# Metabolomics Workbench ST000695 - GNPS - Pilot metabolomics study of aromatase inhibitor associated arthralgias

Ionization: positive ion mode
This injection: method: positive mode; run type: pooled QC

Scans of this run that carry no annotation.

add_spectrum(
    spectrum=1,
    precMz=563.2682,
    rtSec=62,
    ms2={563.2687: 999, 59.0609: 137, 195.0323: 128, 521.3069: 51, 503.3129: 25, 59.0678: 23}
)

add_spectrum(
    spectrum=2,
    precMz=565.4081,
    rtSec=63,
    ms2={565.4106: 999, 556.8965: 201, 506.2326: 88, 505.3174: 68, 195.0376: 56, 159.1404: 48, 133.0861: 37, 59.0620: 35, 548.2695: 28, 191.1290: 27, 89.0612: 26, 509.2195: 25, 203.1582: 24, 123.0924: 23, 145.1198: 23, 59.0520: 22, 147.1079: 17, 147.1005: 16, 101.0599: 16, 268.2720: 13, 249.1636: 12, 372.7724: 11, 103.0744: 11, 349.2601: 11, 196.0343: 11, 101.0954: 10, 217.1764: 10, 146.9821: 10}
)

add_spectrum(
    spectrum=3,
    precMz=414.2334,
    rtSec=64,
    ms2={263.1282: 999, 397.2009: 943, 414.2330: 455, 119.0858: 441, 95.0510: 101, 135.0818: 83, 133.0645: 75, 247.1358: 51, 129.0547: 39, 173.1341: 29, 83.0499: 22, 217.1288: 22, 294.0091: 20, 117.0706: 20, 201.1266: 20, 69.0358: 18, 111.0428: 18, 199.1098: 17, 107.0880: 17, 379.3095: 16, 113.0607: 16, 85.0288: 12, 145.0972: 10, 293.0157: 10}
)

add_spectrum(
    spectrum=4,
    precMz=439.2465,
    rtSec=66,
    ms2={119.0860: 999, 422.3498: 706, 261.1084: 592, 403.3203: 552, 245.1137: 215, 375.3303: 89}
)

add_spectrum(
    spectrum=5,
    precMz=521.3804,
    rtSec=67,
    ms2={521.3850: 999, 504.2362: 552, 504.2093: 185, 512.8749: 171, 195.0320: 123, 467.4066: 102, 448.1623: 100, 504.2627: 79, 159.1356: 74, 89.0610: 67, 217.0942: 61, 145.1230: 57, 191.1344: 49, 263.1856: 38, 203.1604: 34, 512.8622: 27}
)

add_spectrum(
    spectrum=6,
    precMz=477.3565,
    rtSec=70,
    ms2={477.3555: 999, 119.0843: 71, 242.1144: 68, 177.1166: 29}
)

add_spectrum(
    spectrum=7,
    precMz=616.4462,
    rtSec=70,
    ms2={616.4504: 999, 599.4376: 112, 557.1648: 104, 581.3115: 50, 556.1716: 43, 607.9172: 32, 133.0841: 31, 599.4155: 24, 177.1179: 24, 453.1608: 22, 59.0508: 19, 307.2172: 18, 273.2533: 17, 203.1683: 15, 459.2870: 14, 556.2615: 12, 339.2960: 10, 314.7332: 9, 274.2691: 9, 89.0644: 9, 265.1628: 8, 205.1485: 7, 129.0869: 6, 103.0760: 5}
)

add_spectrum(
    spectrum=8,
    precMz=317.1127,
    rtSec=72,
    ms2={317.1132: 999, 300.2661: 205, 282.2543: 186, 256.9626: 143, 256.9946: 63, 246.2317: 62, 281.2583: 50, 98.9788: 49, 196.9156: 42, 83.0887: 36, 236.2431: 30, 264.2381: 24, 124.1167: 22, 111.1148: 21, 96.0909: 10, 69.0688: 8}
)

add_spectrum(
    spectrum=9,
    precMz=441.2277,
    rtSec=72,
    ms2={119.0867: 999, 424.3310: 914, 380.8831: 629, 321.2261: 578, 133.0665: 465, 283.1717: 407, 263.2370: 392, 59.0634: 341, 405.3309: 325, 338.2050: 296, 116.0807: 87}
)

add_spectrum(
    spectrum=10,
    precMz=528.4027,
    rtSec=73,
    ms2={528.4088: 999, 511.3936: 513, 493.3820: 171, 475.3891: 109, 387.2489: 103, 429.3715: 80, 119.0893: 67, 89.0622: 56, 133.0827: 53, 279.2314: 51, 457.3569: 49, 371.2264: 44, 261.2098: 37, 328.2607: 28, 114.0958: 25, 91.0551: 22, 511.4742: 17, 457.3781: 16, 177.1125: 15, 371.2114: 15, 101.1032: 8, 59.0503: 6}
)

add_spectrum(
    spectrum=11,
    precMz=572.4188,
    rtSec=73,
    ms2={572.4265: 999, 563.9024: 178, 555.4073: 147, 555.4275: 77, 159.1410: 60, 239.1599: 55, 512.2645: 46, 337.2246: 37, 185.1901: 27, 191.1266: 27, 115.1149: 27, 555.3888: 24, 89.0586: 21, 537.4092: 12, 519.4077: 12, 295.2217: 9, 205.1495: 7, 147.0957: 6}
)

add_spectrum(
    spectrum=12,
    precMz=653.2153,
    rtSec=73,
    ms2={653.2168: 999, 644.4569: 145, 59.0624: 101}
)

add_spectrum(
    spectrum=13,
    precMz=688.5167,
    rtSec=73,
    ms2={688.5163: 999, 274.2733: 363, 671.2960: 182, 494.3133: 149, 671.3409: 54, 591.4092: 38, 173.1515: 38, 231.1987: 32, 671.4956: 27, 653.2692: 27, 628.2628: 26, 275.2235: 17, 59.0528: 14, 494.3460: 12, 275.2083: 9}
)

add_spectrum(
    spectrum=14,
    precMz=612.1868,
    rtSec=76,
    ms2={595.1579: 999, 612.1852: 583, 539.0992: 249, 279.1108: 199, 335.1756: 158, 223.0544: 122, 271.2046: 77, 483.0474: 45, 483.0204: 41, 213.1652: 35, 595.2141: 23, 243.1678: 22, 159.1405: 16, 147.1169: 15}
)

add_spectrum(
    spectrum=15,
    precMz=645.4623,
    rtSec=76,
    ms2={645.4706: 999, 628.4761: 133, 628.5012: 66, 115.1108: 52, 173.1572: 46, 274.2699: 44, 159.1414: 33, 59.0532: 31, 87.0815: 25, 636.9288: 22, 89.0566: 8}
)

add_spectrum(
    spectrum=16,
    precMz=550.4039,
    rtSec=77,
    ms2={550.4100: 999, 533.2551: 630, 541.8892: 198, 119.0863: 180, 477.2103: 88, 265.1157: 81, 119.0479: 61, 147.1059: 56, 353.1903: 43, 491.2688: 42, 490.3309: 38, 255.7198: 37, 145.1242: 35, 399.1971: 34, 159.1338: 29, 533.2142: 27, 505.3082: 26, 533.2908: 22, 161.1201: 22, 265.1032: 19, 59.0517: 18, 89.0606: 16, 195.0354: 16, 191.1290: 16, 175.1337: 15, 135.0745: 13, 413.1575: 12}
)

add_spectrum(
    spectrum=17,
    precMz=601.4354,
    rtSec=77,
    ms2={601.4379: 999, 592.9175: 126, 584.4427: 72, 203.1719: 46, 59.0519: 34, 173.1572: 33, 115.1139: 32, 592.9281: 31, 159.1417: 31, 217.1822: 30, 540.4014: 27, 516.2966: 26, 101.0923: 24, 145.1213: 23, 556.3989: 21, 275.2746: 19, 481.1488: 19, 249.1744: 18, 245.1738: 18, 321.7413: 16, 274.2815: 14, 147.0997: 14, 584.4633: 14, 541.2187: 14, 233.1779: 13, 504.1890: 13, 457.2432: 12, 358.2096: 11}
)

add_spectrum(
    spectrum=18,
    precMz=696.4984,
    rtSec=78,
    ms2={696.4908: 999, 358.2177: 79, 253.0869: 70, 532.2582: 54, 502.2806: 52, 195.0324: 33, 89.0613: 29, 235.1551: 24, 203.1639: 22, 159.1333: 20, 59.0509: 18, 57.0736: 18, 104.1086: 16, 87.0838: 15}
)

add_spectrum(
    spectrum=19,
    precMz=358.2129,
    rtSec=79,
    ms2={358.2175: 999, 341.0944: 239, 256.9615: 104, 58.0679: 69, 133.0655: 68, 173.1309: 37, 207.0946: 31, 274.9851: 20, 119.0827: 19, 191.1414: 13, 178.0827: 13, 91.0564: 12, 229.0378: 11, 229.0528: 11, 56.0540: 11, 98.9772: 11, 152.0618: 9, 145.1019: 9, 129.0756: 8, 165.0683: 8, 59.0630: 7, 223.1185: 7, 207.1346: 7, 182.0750: 6, 128.0614: 5}
)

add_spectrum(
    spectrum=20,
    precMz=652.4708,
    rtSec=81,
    ms2={652.4656: 999, 592.2898: 171, 520.3343: 133, 635.3899: 111, 184.0723: 91, 643.9705: 89, 625.2032: 69, 635.3489: 57, 616.2427: 44, 520.3154: 30, 195.0400: 24, 59.0639: 24, 133.0819: 20, 101.0957: 18, 177.1169: 18, 339.2398: 13, 173.1491: 12, 161.1127: 11, 59.0668: 7, 145.1206: 5}
)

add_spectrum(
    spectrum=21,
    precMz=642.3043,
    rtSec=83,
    ms2={642.2999: 999, 582.2921: 290, 343.1964: 141, 526.2595: 115, 625.2725: 111, 463.1855: 70, 104.1061: 44, 542.3324: 28, 479.1804: 27, 467.1953: 26, 625.2292: 20, 601.1304: 20, 545.3983: 19, 479.2097: 18, 195.0367: 17, 296.0555: 14, 467.1739: 9}
)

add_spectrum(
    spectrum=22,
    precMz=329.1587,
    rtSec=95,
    ms2={329.1577: 999, 217.0328: 695, 185.0842: 481, 139.0022: 278, 129.0127: 268, 129.0218: 268, 98.9848: 78}
)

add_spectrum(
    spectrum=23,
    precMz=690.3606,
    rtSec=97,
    ms2={496.3372: 999, 690.3591: 136, 184.0728: 111, 478.3266: 49, 504.3101: 32, 133.0866: 22, 570.2516: 19, 494.7743: 19, 104.1077: 12, 505.2962: 12, 503.2961: 12, 505.3192: 11}
)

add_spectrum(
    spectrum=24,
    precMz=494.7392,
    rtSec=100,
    ms2={184.0723: 999, 300.2894: 540, 104.1091: 347, 435.1638: 236, 476.3879: 124}
)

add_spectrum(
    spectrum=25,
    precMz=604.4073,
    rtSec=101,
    ms2={546.3539: 999, 604.4112: 108, 184.0733: 66, 104.1064: 45, 528.3471: 39, 587.4175: 25, 602.4625: 18, 586.4587: 18, 507.3257: 16, 507.4354: 13}
)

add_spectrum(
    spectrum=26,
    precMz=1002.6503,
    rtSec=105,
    ms2={1002.6584: 999, 991.6682: 104, 496.3393: 60, 518.3165: 32, 534.3004: 27, 478.3351: 14, 754.9938: 12, 510.3524: 10, 910.5259: 9, 104.1075: 7, 999.4807: 7, 497.3447: 7, 459.2463: 5, 536.3019: 5, 924.5745: 5}
)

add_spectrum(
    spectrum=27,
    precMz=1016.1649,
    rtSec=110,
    ms2={1016.1603: 999, 544.3348: 135, 1013.5961: 118, 497.3314: 103, 518.3245: 103, 459.2501: 80, 520.3371: 61, 545.3328: 58, 496.3295: 46, 104.1088: 29, 522.3452: 28, 519.3281: 28, 519.3030: 19, 460.2392: 18, 1013.6455: 13, 925.5455: 13, 767.9857: 11, 191.1281: 6}
)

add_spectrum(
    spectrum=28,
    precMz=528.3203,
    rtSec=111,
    ms2={528.3213: 999, 469.2876: 398, 104.1077: 118, 498.7866: 73, 478.3312: 72, 339.2916: 58, 387.2858: 53, 425.2628: 53, 504.3511: 37, 487.2074: 27, 510.3077: 23, 475.2162: 20, 161.0169: 17, 511.3851: 17, 162.9443: 17, 493.3990: 16, 526.6658: 15, 87.0442: 14, 431.1877: 13, 511.3440: 13, 504.2732: 12, 487.3210: 12, 86.0959: 12, 184.0707: 11, 387.3107: 11, 345.2944: 10, 478.2539: 10, 316.9466: 10}
)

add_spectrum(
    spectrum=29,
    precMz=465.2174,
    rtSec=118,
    ms2={235.1490: 999, 331.1496: 482, 465.2172: 431, 220.1261: 309, 237.1609: 261, 119.0849: 150, 197.0752: 129, 223.1459: 118, 313.1374: 115, 225.0684: 94, 281.1111: 92, 299.1187: 71, 165.0456: 55, 167.0656: 50, 131.0899: 46, 259.0172: 44, 222.1391: 44, 207.1181: 40, 387.1974: 36, 377.1000: 36, 295.1284: 32, 447.3452: 31, 336.2380: 27, 195.0358: 26, 236.1530: 23, 129.0690: 21, 319.1919: 20, 178.0787: 20}
)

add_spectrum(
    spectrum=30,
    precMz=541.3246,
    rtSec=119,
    ms2={541.3301: 999, 219.1736: 376, 506.4289: 178, 488.4186: 151, 299.2570: 149, 281.2479: 128, 524.3262: 112, 104.1094: 103, 505.4268: 101, 523.4313: 93, 393.1567: 90, 504.3307: 88, 469.4118: 64, 524.4490: 63, 496.3518: 54, 487.4186: 54, 481.1691: 54, 225.1801: 51, 481.1897: 45, 195.0329: 41, 506.4153: 35, 317.2654: 35, 511.7841: 33, 506.1707: 33, 481.2332: 32, 461.1922: 31, 224.8481: 29, 372.2878: 28}
)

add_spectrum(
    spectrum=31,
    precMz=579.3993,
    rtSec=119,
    ms2={579.3992: 999, 59.0626: 122, 519.2428: 80, 465.1795: 59, 385.2925: 43, 519.3275: 43, 355.2227: 38, 391.0030: 37, 480.3377: 34, 298.2779: 31, 373.2393: 30, 394.1026: 28, 299.2798: 26, 465.1970: 24, 335.1734: 17, 319.1881: 17, 561.5024: 17, 299.0131: 16, 450.1382: 15, 337.2130: 13, 561.4757: 12, 238.1636: 11, 523.0924: 11, 223.0455: 11, 480.3961: 10, 355.2008: 9, 147.1215: 9, 325.2174: 8}
)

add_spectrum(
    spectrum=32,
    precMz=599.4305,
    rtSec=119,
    ms2={319.1943: 999, 599.4355: 776, 337.2035: 175, 470.2177: 25, 526.2856: 24, 59.0626: 19, 470.2365: 14, 163.1095: 13, 318.1947: 12, 219.1757: 12, 179.1125: 12}
)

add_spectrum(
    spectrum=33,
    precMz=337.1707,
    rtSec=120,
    ms2={320.2897: 999, 319.1959: 874, 337.1702: 759, 151.0958: 497, 152.1019: 264, 279.0952: 258, 156.9774: 229, 170.9953: 203, 295.0406: 157, 89.0600: 152, 185.0140: 149, 333.1339: 134, 153.0230: 102, 320.3176: 98, 319.2820: 98, 205.0460: 79, 335.1617: 67, 143.1151: 66, 139.0085: 65, 277.0218: 61, 165.0210: 47, 59.0674: 42, 130.8984: 42, 185.0062: 37, 83.0862: 33, 211.0265: 27, 199.0221: 26, 193.0625: 25}
)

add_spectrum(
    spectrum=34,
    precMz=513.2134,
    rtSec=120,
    ms2={457.1502: 999, 513.2196: 802, 319.1930: 121, 232.9844: 93, 184.0724: 58, 495.3637: 46, 461.9540: 37, 442.3674: 37, 195.0344: 34, 250.9950: 33, 441.3854: 29, 185.0764: 24, 187.0940: 19, 327.2114: 19, 496.3919: 15, 495.3399: 15, 186.0733: 14, 104.1079: 14, 105.1121: 11}
)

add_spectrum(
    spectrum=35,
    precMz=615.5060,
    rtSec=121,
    ms2={416.2559: 999, 415.2530: 671, 133.0859: 283, 598.4561: 217, 177.1120: 173, 89.0609: 146, 178.1152: 59, 134.0894: 58, 221.1367: 41, 372.2306: 40, 371.2292: 36}
)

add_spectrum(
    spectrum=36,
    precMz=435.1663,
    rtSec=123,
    ms2={435.1674: 999, 229.0027: 537, 183.0399: 276, 165.0291: 126, 379.1058: 106, 117.0095: 100, 195.0316: 97, 417.1715: 63, 147.0205: 56, 129.0203: 26, 71.0532: 20, 159.0197: 20, 151.1110: 10, 119.0261: 8}
)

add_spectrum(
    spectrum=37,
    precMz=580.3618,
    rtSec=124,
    ms2={522.3528: 999, 580.3567: 782, 184.0727: 245, 504.3373: 49, 399.3285: 36, 195.0338: 29, 59.0629: 24, 104.1057: 21, 545.4294: 16, 513.1985: 12, 125.0027: 11}
)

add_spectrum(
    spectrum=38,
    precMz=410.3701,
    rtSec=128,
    ms2={410.3728: 999, 149.0228: 618, 59.0629: 545, 279.1549: 217, 393.2199: 172, 115.0730: 99, 167.0357: 98, 150.0251: 53, 133.0834: 50, 101.0583: 33, 71.0893: 27, 57.0794: 25, 113.1373: 23, 375.2529: 21, 57.0714: 16}
)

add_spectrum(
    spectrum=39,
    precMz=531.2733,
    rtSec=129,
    ms2={531.2714: 999, 119.0850: 399, 133.0630: 80, 397.2016: 59, 411.1792: 49, 307.1204: 32, 263.1284: 31, 243.1039: 17, 111.0435: 13, 235.1472: 13, 279.1216: 11, 237.1591: 9, 529.5705: 8, 471.2786: 7, 117.0720: 7, 91.0531: 6, 217.1242: 6, 135.0790: 6, 261.1075: 5}
)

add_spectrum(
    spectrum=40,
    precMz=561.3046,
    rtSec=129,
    ms2={59.0618: 999, 501.1074: 665, 501.2465: 665, 481.4324: 652, 440.9558: 312}
)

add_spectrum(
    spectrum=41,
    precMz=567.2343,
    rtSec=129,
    ms2={567.2352: 999, 59.0621: 260, 466.1696: 59, 465.1737: 59}
)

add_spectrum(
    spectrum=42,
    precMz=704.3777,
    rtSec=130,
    ms2={510.3550: 999, 704.3811: 203, 184.0721: 92, 492.3435: 68, 195.0334: 25, 532.3433: 22, 104.1060: 18, 492.3662: 14}
)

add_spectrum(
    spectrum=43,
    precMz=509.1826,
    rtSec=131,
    ms2={509.1886: 999, 492.2257: 357, 436.1588: 185, 380.1015: 176, 379.0963: 171, 453.1202: 169, 435.1539: 164, 104.1074: 107, 223.0477: 92, 324.0396: 77, 184.0726: 74, 323.0368: 64, 241.0662: 50, 397.0729: 41, 321.0273: 41, 279.1132: 37, 378.0901: 36, 322.0314: 34, 491.2169: 33, 436.1931: 29, 147.1189: 28, 125.0083: 28, 323.0215: 25, 227.0459: 21, 337.1780: 20, 149.0209: 20, 303.0091: 19, 86.1004: 18}
)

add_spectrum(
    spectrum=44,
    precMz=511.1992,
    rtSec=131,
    ms2={511.1951: 999, 184.0728: 792, 455.1342: 324, 493.3473: 305, 104.1074: 199, 185.0764: 186, 492.3453: 72, 125.0003: 51, 105.1107: 40, 86.0971: 33, 327.2898: 29, 328.2888: 29, 434.2699: 21}
)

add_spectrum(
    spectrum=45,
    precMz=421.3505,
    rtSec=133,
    ms2={239.1481: 999, 133.0862: 230, 326.0311: 116, 195.0366: 90, 186.0812: 88, 404.2524: 86, 326.0431: 58, 404.2169: 43, 404.2878: 43, 361.2311: 41, 89.0625: 40, 177.1089: 29, 89.0818: 20}
)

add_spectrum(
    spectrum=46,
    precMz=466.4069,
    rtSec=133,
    ms2={466.4100: 999, 403.3602: 241, 449.3581: 234, 431.3494: 231, 239.1493: 219, 413.3340: 161, 421.3602: 88, 395.3268: 57, 259.0213: 46, 413.3651: 43, 371.3274: 41, 101.0652: 29, 85.0985: 26, 315.2606: 13, 279.2336: 12, 133.0882: 8}
)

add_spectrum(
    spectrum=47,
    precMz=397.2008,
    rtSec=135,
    ms2={397.2064: 999, 119.0857: 871, 296.1996: 521, 315.1700: 245, 314.2047: 237, 295.1979: 206, 149.0264: 178, 380.2162: 159, 356.1923: 145, 263.1386: 140, 261.1540: 116, 374.2376: 111, 195.1293: 107, 150.0323: 82, 172.9916: 76, 313.1380: 68, 135.0845: 66, 380.3067: 56, 379.3248: 56, 334.2497: 53, 187.0017: 52, 181.1028: 52, 315.1823: 51, 160.9887: 49, 101.0626: 48, 141.9978: 46, 356.2108: 45, 231.0732: 44}
)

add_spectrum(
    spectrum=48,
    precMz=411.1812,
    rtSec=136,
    ms2={217.0198: 999, 411.1799: 362, 133.0639: 292, 310.1691: 290, 149.0187: 131, 150.0262: 85, 304.6994: 56, 195.0436: 44, 328.1848: 43, 351.1940: 30, 351.2092: 30, 293.0054: 26, 296.1761: 21, 105.0699: 16, 394.2374: 16, 295.1952: 14, 240.0950: 12}
)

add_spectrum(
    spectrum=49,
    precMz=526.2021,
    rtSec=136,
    ms2={509.1856: 999, 184.0726: 196, 453.1289: 159, 185.0766: 90, 186.0764: 66, 327.2003: 64, 223.0537: 63, 397.0622: 61, 279.1151: 44, 271.2061: 33, 321.0307: 27, 335.1767: 26, 133.0849: 16, 147.0204: 12, 327.2258: 12, 86.0967: 12, 241.0533: 10}
)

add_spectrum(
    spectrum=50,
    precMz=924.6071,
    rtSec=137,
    ms2={394.3557: 999, 377.3241: 503, 195.1238: 228, 847.5975: 55, 668.2714: 55, 393.0907: 42, 531.2695: 41, 924.5954: 35, 133.0871: 22, 411.0312: 19, 376.1142: 18, 668.2367: 18, 548.3055: 11, 531.2938: 11, 510.3505: 11}
)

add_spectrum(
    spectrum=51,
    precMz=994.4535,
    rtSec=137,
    ms2={489.2141: 999, 506.2497: 428, 994.4559: 314, 433.1522: 224, 377.0952: 138, 865.3036: 97, 921.4043: 46, 433.1249: 32}
)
